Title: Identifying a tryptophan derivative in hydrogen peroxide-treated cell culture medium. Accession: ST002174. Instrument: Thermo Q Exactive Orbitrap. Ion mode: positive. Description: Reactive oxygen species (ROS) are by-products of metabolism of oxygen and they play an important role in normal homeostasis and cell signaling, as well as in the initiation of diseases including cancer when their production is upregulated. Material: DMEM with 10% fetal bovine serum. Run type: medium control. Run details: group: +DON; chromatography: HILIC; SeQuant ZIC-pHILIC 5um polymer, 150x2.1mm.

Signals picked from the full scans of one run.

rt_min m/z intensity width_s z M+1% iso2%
3.39 298.1850 6.3e4 6 - - -
3.39 149.0958 6.1e4 13 - - -
3.39 72.0814 5.2e4 72 - - -
3.42 296.1692 2.7e5 20 - - -
3.42 107.0494 2.3e5 12 - - -
3.42 369.1507 7.4e4 8 - - -
3.42 194.0842 6.5e4 31 - - -
3.45 212.0382 1.1e5 19 - - -
3.45 167.1175 6.1e4 9 - - -
3.47 212.0194 1.4e5 12 - - -
3.47 181.0644 6.1e4 10 - - -
3.47 226.1279 4.0e4 10 - - -
3.49 123.0404 2.3e5 39 - - -
3.49 166.0859 2.2e5 19 - - -
3.49 110.0715 1.9e5 11 - - -
3.49 212.2039 1.5e5 13 - - -
3.49 174.0909 1.3e5 13 - - -
3.49 127.0865 6.5e4 36 - - -
3.49 133.0793 5.6e4 10 - - -
3.49 149.0818 5.5e4 12 - - -
3.49 202.1542 4.9e4 16 - - -
3.49 109.0762 4.8e4 21 - - -
3.49 449.2195 4.3e4 13 - - -
3.49 272.2572 3.3e4 26 - - -
3.49 106.0865 3.2e4 34 - - -
3.51 164.0665 2.0e5 32 - - -
3.51 140.0816 1.8e5 11 - - -
3.51 203.2226 1.7e5 6 - - -
3.51 122.0713 1.5e5 7 - - -
3.51 166.0970 1.5e5 13 - - -
3.51 162.9839 1.4e5 13 - - -
3.51 136.0867 9.0e4 6 - - -
3.51 163.0975 7.9e4 13 - - -
3.51 191.1384 7.9e4 20 - - -
3.51 160.1328 7.0e4 17 - - -
3.51 169.1081 6.9e4 17 - - -
3.51 134.0632 6.7e4 15 - - -
3.51 164.9809 6.2e4 11 - - -
3.51 128.0818 5.5e4 21 - - -
3.51 114.0664 5.0e4 11 - - -
3.51 180.1589 4.7e4 33 - - -
3.51 202.1067 3.9e4 86 - - -
3.51 167.9931 3.9e4 11 - - -
3.51 166.9796 3.7e4 11 - - -
3.51 260.0186 3.5e4 10 - - -
3.54 300.9909 2.4e5 18 1 15 19
3.54 213.0909 1.0e5 16 - - -
3.54 303.9239 9.9e4 23 - - -
3.54 204.1223 9.6e4 31 - - -
3.54 150.0546 9.4e4 12 - - -
3.54 354.1433 9.3e4 28 - - -
3.54 191.0912 7.1e4 19 - - -
3.54 216.0794 7.1e4 17 - - -
3.54 222.0034 6.9e4 11 - - -
3.54 151.0862 4.6e4 12 - - -
3.54 193.1295 4.1e4 16 - - -
3.54 362.3401 3.6e4 11 - - -
3.54 209.0679 3.4e4 8 - - -
3.56 250.0500 1.9e5 35 - - -
3.56 186.1119 1.5e5 30 - - -
3.56 307.1139 1.3e5 16 - - -
3.56 235.0794 9.5e4 31 - - -
3.56 216.1336 9.2e4 16 - - -
3.56 75.1003 8.0e4 36 - - -
3.56 233.0041 6.3e4 9 - - -
3.56 144.9273 6.2e4 57 - - -
3.56 272.1117 5.3e4 13 - - -
3.56 138.0911 5.2e4 37 - - -
3.56 84.0642 5.2e4 30 - - -
3.56 213.0726 4.8e4 30 - - -
3.56 292.1069 3.7e4 15 - - -
3.56 263.0804 3.6e4 10 - - -
3.58 225.9472 2.7e5 31 - - -
3.58 73.0766 2.7e5 5 - - -
3.58 174.1484 2.3e5 25 - - -
3.58 215.9775 1.9e5 11 - - -
3.58 238.1639 1.8e5 19 - - -
3.58 107.0705 1.7e5 49 - - -
3.58 246.2418 1.4e5 21 - - -
3.58 135.1014 1.4e5 16 - - -
3.58 207.1221 1.3e5 28 - - -
3.58 240.1795 1.1e5 11 - - -
3.58 126.0662 8.7e4 20 - - -
3.58 154.0858 7.0e4 37 - - -
3.58 160.0964 6.7e4 34 - - -
3.58 147.1125 6.2e4 17 - - -
3.58 89.0714 5.9e4 9 - - -
3.58 139.0863 5.6e4 11 - - -
3.58 228.2314 5.1e4 173 - - -
3.58 129.1021 4.6e4 25 - - -
3.58 87.0558 4.6e4 33 - - -
3.58 305.9221 4.4e4 21 - - -
3.58 186.1849 3.4e4 27 - - -
3.58 654.3302 3.3e4 11 - - -
3.61 151.0751 4.0e4 23 - - -
3.61 194.0807 3.8e4 17 - - -
3.61 160.0536 3.5e4 13 - - -
3.61 117.1254 3.5e4 8 - - -
3.63 355.3015 1.3e5 35 - - -
3.63 152.1277 1.3e5 12 - - -
3.63 298.3456 1.2e5 33 - - -
3.63 196.1748 9.7e4 17 - - -
3.63 171.0761 7.7e4 21 - - -
3.63 235.1069 4.1e4 22 - - -
3.63 326.3768 4.0e4 11 - - -
3.63 157.0856 3.9e4 22 - - -
3.63 213.1457 3.8e4 14 - - -
3.63 306.9101 3.1e4 34 - - -
3.65 304.9143 1.7e5 29 - - -
3.65 224.1484 1.4e5 34 - - -
3.65 196.0752 1.2e5 21 - - -
3.65 225.0142 9.8e4 13 - - -
3.65 184.1441 7.8e4 16 - - -
3.65 148.0762 6.9e4 17 - - -
3.65 198.1295 6.7e4 22 - - -
3.65 258.0725 5.5e4 53 - - -
3.65 150.0910 4.7e4 16 - - -
3.65 190.0526 4.3e4 30 - - -
3.65 198.1484 3.4e4 13 - - -
3.67 190.0494 8.7e4 26 - - -
3.67 256.9285 4.2e4 13 - - -
3.67 148.0389 4.0e4 16 - - -
3.67 197.0798 3.5e4 14 - - -
3.69 145.1285 4.9e4 18 - - -
3.69 143.1486 4.9e4 13 - - -
3.69 114.1135 3.5e4 14 - - -
3.69 193.1330 3.3e4 47 - - -
3.71 144.1210 2.0e5 16 - - -
3.71 146.1002 1.8e5 17 - - -
3.71 227.1745 1.0e5 19 - - -
3.71 134.0711 7.3e4 21 - - -
3.71 194.0598 3.4e4 30 - - -
3.73 103.0869 2.2e5 18 - - -
3.73 208.1171 1.2e5 22 - - -
3.73 178.1070 8.3e4 17 - - -
3.73 148.0423 4.5e4 10 - - -
3.73 131.0701 4.5e4 36 - - -
3.73 155.0811 3.6e4 14 - - -
3.73 169.0967 3.5e4 36 - - -
3.73 808.5810 3.0e4 19 - - -
3.75 111.0555 1.6e5 22 - - -
3.75 136.0214 1.3e5 25 - - -
3.75 129.0658 9.8e4 21 - - -
3.75 124.0757 5.5e4 27 - - -
3.75 187.1074 5.0e4 18 - - -
3.75 200.1447 4.6e4 29 - - -
3.77 195.0588 3.4e5 15 1 10 -
3.77 252.1431 2.5e5 31 - - -
3.77 267.1440 2.4e5 26 - - -
3.77 221.1689 1.7e5 43 2 26 -
3.77 195.2700 9.4e4 8 - - -
3.77 189.1229 9.1e4 22 - - -
3.77 141.1021 3.5e4 24 - - -
3.77 193.0423 3.5e4 13 - - -
3.77 145.0133 3.4e4 26 - - -
3.77 264.1430 3.0e4 19 - - -
3.80 187.0958 5.3e4 22 - - -
3.80 228.1335 5.3e4 19 - - -
3.80 126.0913 4.3e4 22 - - -
3.80 74.1085 3.0e4 87 - - -
3.82 195.1729 1.9e5 14 - - -
3.82 257.0984 8.5e4 27 - - -
3.84 270.3144 1.9e5 40 1 22 -
3.84 218.0803 6.6e4 65 - - -
3.84 271.2369 3.0e4 30 - - -
3.86 256.0578 4.7e4 29 - - -
3.86 157.1697 4.4e4 54 - - -
3.86 133.0759 3.3e4 12 - - -
3.88 138.0660 1.1e5 17 - - -
3.88 155.1063 8.2e4 26 - - -
3.88 192.0737 3.7e4 15 - - -
3.90 162.1120 5.1e4 25 - - -
3.90 173.0705 3.7e4 23 - - -
3.93 146.0809 7.2e4 22 - - -
3.93 243.0867 4.6e4 24 - - -
3.93 199.0746 4.4e4 25 - - -
3.93 265.0686 3.4e4 26 - - -
3.95 151.0621 2.1e5 8 - - -
3.95 270.9407 1.2e5 13 - - -
3.95 272.9391 5.4e4 13 - - -
3.97 151.1292 2.2e5 12 - - -
3.97 153.0654 1.0e5 23 - - -
3.97 168.1613 9.1e4 31 - - -
3.99 122.0714 2.5e5 5 - - -
3.99 332.9631 2.4e5 5 - - -
3.99 110.0715 2.3e5 5 - - -
3.99 97.0765 2.3e5 5 - - -
3.99 140.0817 1.9e5 9 - - -
3.99 300.1583 1.7e5 5 - - -
3.99 137.0820 1.6e5 8 - - -
3.99 404.2055 1.2e5 5 - - -
3.99 170.0920 1.2e5 25 - - -
3.99 110.0603 7.8e4 32 - - -
3.99 163.0974 7.1e4 8 - - -
3.99 108.0559 4.2e4 19 - - -
3.99 114.0663 4.0e4 17 - - -
3.99 165.0769 3.9e4 6 - - -
3.99 169.0756 3.3e4 17 - - -
4.01 168.0839 9.8e4 14 - - -
4.03 120.0558 1.0e5 13 - - -
4.05 147.0551 9.2e4 17 - - -
4.05 132.0655 6.6e4 19 - - -
4.05 137.0708 5.6e4 18 - - -
4.05 144.1018 4.7e4 25 - - -
4.05 147.0582 3.4e4 14 - - -
4.07 173.0781 1.9e5 22 - - -
4.07 116.0530 1.4e5 35 - - -
4.07 332.3298 6.0e4 48 - - -
4.07 192.0682 4.7e4 52 - - -
4.09 282.1090 8.2e4 34 - - -
4.09 363.9450 3.0e4 32 - - -
4.12 151.0633 2.3e5 12 - - -
4.12 183.9880 1.6e5 22 - - -
4.12 206.1379 8.6e4 29 - - -
4.12 299.9833 4.0e4 43 - - -
4.14 151.1299 2.4e5 20 - - -
4.14 175.1073 2.2e5 24 - - -
4.14 168.1626 1.1e5 22 - - -
4.14 105.0484 4.8e4 12 - - -
4.16 327.0068 4.0e4 49 - - -
4.18 180.1014 1.3e5 20 - - -
4.18 265.9592 9.8e4 68 - - -
4.18 145.0145 4.1e4 13 - - -
4.18 267.9575 3.8e4 66 - - -
4.20 81.0453 7.2e4 17 - - -
4.20 207.9957 3.4e4 9 - - -
4.23 344.9267 2.8e5 51 1 9 48
4.23 134.0811 5.3e4 25 - - -
4.23 242.2832 4.7e4 38 - - -
4.23 405.9557 4.3e4 29 - - -
4.23 272.1845 3.7e4 26 - - -
4.25 133.0970 3.5e5 21 - - -
4.25 440.9927 2.7e5 25 - - -
4.25 442.9904 1.5e5 25 - - -
4.25 161.0705 6.4e4 14 - - -
4.25 324.8445 3.8e4 18 - - -
4.25 372.9579 3.8e4 44 - - -
4.25 145.9790 3.7e4 21 - - -
4.27 86.0606 3.1e5 22 - - -
4.27 181.1078 2.2e5 20 1 9 -
4.27 178.0286 1.7e5 36 - - -
4.27 174.0215 1.4e5 38 - - -
4.27 88.0399 8.2e4 12 - - -
4.27 132.9645 6.1e4 27 - - -
4.27 284.9775 5.4e4 31 - - -
4.29 105.9537 3.5e4 29 - - -
4.32 145.0133 9.5e4 24 - - -
4.32 147.0121 4.2e4 22 - - -
4.34 142.0973 1.1e5 27 - - -
4.34 225.9934 4.1e4 31 - - -
4.36 98.0717 3.8e5 8 - - -
4.36 130.9665 1.6e5 25 - - -
4.36 212.1484 1.5e5 6 - - -
4.36 152.0702 1.1e5 34 - - -
4.36 144.9498 9.0e4 17 - - -
4.36 137.0820 7.2e4 9 - - -
4.36 117.0661 5.1e4 9 - - -
4.36 146.9474 4.1e4 25 - - -
4.36 234.9171 3.9e4 34 - - -
4.36 341.9937 3.2e4 30 - - -
4.38 131.0538 1.8e5 15 - - -
4.38 89.0794 1.7e5 16 - - -
4.38 88.0609 7.3e4 15 - - -
4.38 103.9555 7.3e4 27 - - -
4.38 70.0657 5.9e4 22 - - -
4.38 441.9957 3.2e4 27 - - -
4.38 151.0755 3.0e4 31 - - -
4.38 286.9759 3.0e4 23 - - -
4.40 180.0650 3.9e4 31 - - -
4.42 123.0300 2.9e5 8 - - -
4.42 89.0864 1.1e5 10 - - -
4.42 261.1547 6.4e4 10 - - -
4.42 210.1329 3.5e4 49 - - -
4.42 118.0686 3.1e4 35 - - -
4.44 72.0450 4.1e5 14 - - -
4.44 172.1074 2.4e5 15 1 8 -
4.44 114.0552 1.6e5 16 - - -
4.44 279.0898 9.1e4 26 - - -
4.44 132.0783 7.5e4 15 - - -
4.44 340.3925 6.0e4 52 - - -
4.44 185.0915 4.1e4 17 - - -
4.44 124.1120 4.1e4 26 - - -
4.44 241.0788 3.3e4 32 - - -
4.44 171.0647 3.2e4 45 - - -
4.47 194.0806 3.7e5 47 - - -
4.47 386.9372 1.4e5 38 - - -
4.47 208.1536 1.4e5 28 1 14 -
4.47 227.1745 9.9e4 19 - - -
4.47 164.0814 9.5e4 5 - - -
4.47 306.2892 7.8e4 35 - - -
4.47 402.2110 7.1e4 13 - - -
4.47 144.9508 6.6e4 30 - - -
4.47 132.1018 6.3e4 43 - - -
4.47 388.9349 6.2e4 38 - - -
4.47 173.0803 4.8e4 19 - - -
4.47 364.2678 4.2e4 35 - - -
4.47 105.0427 3.9e4 31 - - -
4.47 90.0684 3.8e4 15 - - -
4.47 299.0442 3.6e4 24 - - -
4.47 354.4081 3.3e4 23 - - -
4.47 90.0554 3.0e4 18 - - -
4.49 79.0091 3.0e5 14 - - -
4.49 88.0614 6.7e4 15 - - -
4.49 363.1828 6.6e4 71 - - -
4.49 213.0724 6.2e4 27 - - -
4.49 160.1075 5.1e4 20 - - -
4.49 130.9994 4.5e4 17 - - -
4.49 79.0598 4.2e4 12 - - -
4.49 159.0761 3.9e4 26 - - -
4.49 129.1022 3.8e4 25 - - -
4.49 466.2269 3.4e4 40 - - -
4.51 89.0558 8.1e4 13 - - -
4.51 194.1532 4.8e4 44 - - -
4.51 217.1177 3.1e4 35 - - -
4.53 113.0712 1.4e5 25 - - -
4.53 202.1179 1.1e5 25 - - -
4.53 80.0211 9.3e4 18 - - -
4.53 304.2988 5.5e4 14 - - -
4.53 299.1090 4.8e4 80 - - -
4.53 157.0346 4.4e4 10 - - -
4.53 371.2964 3.4e4 18 - - -
4.55 362.1796 3.8e5 313 - - -
4.55 159.1569 5.5e4 110 - - -
4.55 123.4312 4.6e4 15 - - -
4.55 122.6803 4.4e4 5 - - -
4.55 210.0820 3.5e4 15 - - -
4.55 405.1982 3.3e4 44 - - -
4.55 126.0774 3.3e4 18 - - -
4.55 158.1173 3.3e4 30 - - -
4.55 620.2892 3.0e4 41 - - -
4.57 164.0813 3.2e5 14 1 7 -
4.57 80.0500 2.2e5 18 - - -
4.57 120.0479 1.6e5 17 - - -
4.57 175.0578 7.4e4 38 - - -
4.57 176.0701 6.8e4 63 - - -
4.57 127.0744 4.9e4 27 - - -
4.57 195.0840 4.4e4 40 - - -
4.57 226.0027 4.3e4 17 - - -
4.57 122.0715 3.9e4 15 - - -
4.57 155.0809 3.7e4 13 - - -
4.57 115.0505 3.5e4 13 - - -
4.57 353.4333 3.4e4 20 - - -
4.57 279.2550 3.3e4 15 - - -
4.57 364.1951 3.2e4 20 - - -
4.60 119.0605 3.7e5 16 1 8 -
4.60 191.0907 2.5e5 24 1 13 -
4.60 79.0347 2.0e5 12 - - -
4.60 314.1796 1.1e5 19 - - -
4.60 79.0418 6.9e4 19 - - -
4.60 118.0864 5.3e4 54 - - -
4.60 105.0450 5.0e4 15 - - -
4.60 281.2770 4.3e4 36 - - -
4.60 285.3335 3.9e4 27 - - -
4.60 261.1200 3.7e4 127 - - -
4.60 904.7960 3.5e4 23 - - -
4.60 190.1430 3.4e4 19 - - -
4.60 166.9744 3.4e4 31 - - -
4.60 628.3288 3.2e4 20 - - -
4.62 208.1171 8.1e4 20 - - -
4.62 189.1308 5.1e4 30 - - -
4.62 122.6774 4.9e4 18 - - -
4.62 123.4346 4.6e4 13 - - -
4.62 122.6802 4.2e4 5 - - -
4.62 322.9089 3.7e4 63 - - -
4.62 312.3612 3.6e4 42 - - -
4.62 169.0964 3.5e4 10 - - -
4.62 369.1508 3.2e4 15 - - -
4.62 168.1126 3.2e4 23 - - -
4.64 137.0820 7.6e4 6 - - -
4.64 127.0866 6.8e4 23 - - -
4.64 218.1532 4.5e4 75 - - -
4.64 139.0863 3.5e4 13 - - -
4.64 536.1635 3.4e4 24 - - -
4.64 461.6243 3.3e4 10 - - -
4.64 130.1589 3.2e4 15 - - -
4.66 96.0448 2.4e5 26 - - -
4.66 230.1491 1.1e5 29 - - -
4.66 180.0440 7.5e4 57 - - -
4.66 139.0976 7.4e4 22 - - -
4.66 237.1336 6.8e4 19 - - -
4.66 155.0698 5.4e4 19 - - -
4.66 400.8862 5.0e4 60 - - -
4.66 126.0548 4.9e4 39 - - -
4.66 135.1167 4.5e4 20 - - -
4.66 144.0653 4.3e4 41 - - -
4.66 125.0961 4.2e4 42 - - -
4.66 91.0296 3.9e4 132 - - -
4.66 193.1066 3.4e4 47 - - -
4.66 295.2086 3.3e4 94 - - -
4.66 128.1068 3.2e4 7 - - -
4.66 131.1177 3.2e4 20 - - -
4.68 284.3301 1.5e5 44 - - -
4.68 301.2548 1.1e5 26 - - -
4.68 534.2529 6.1e4 89 - - -
4.68 122.9580 4.1e4 24 - - -
4.68 123.4347 3.1e4 9 - - -
4.70 167.0523 1.3e5 13 - - -
4.70 123.1052 9.6e4 19 - - -
4.70 246.1326 3.4e4 10 - - -
4.72 122.9807 2.0e5 9 - - -
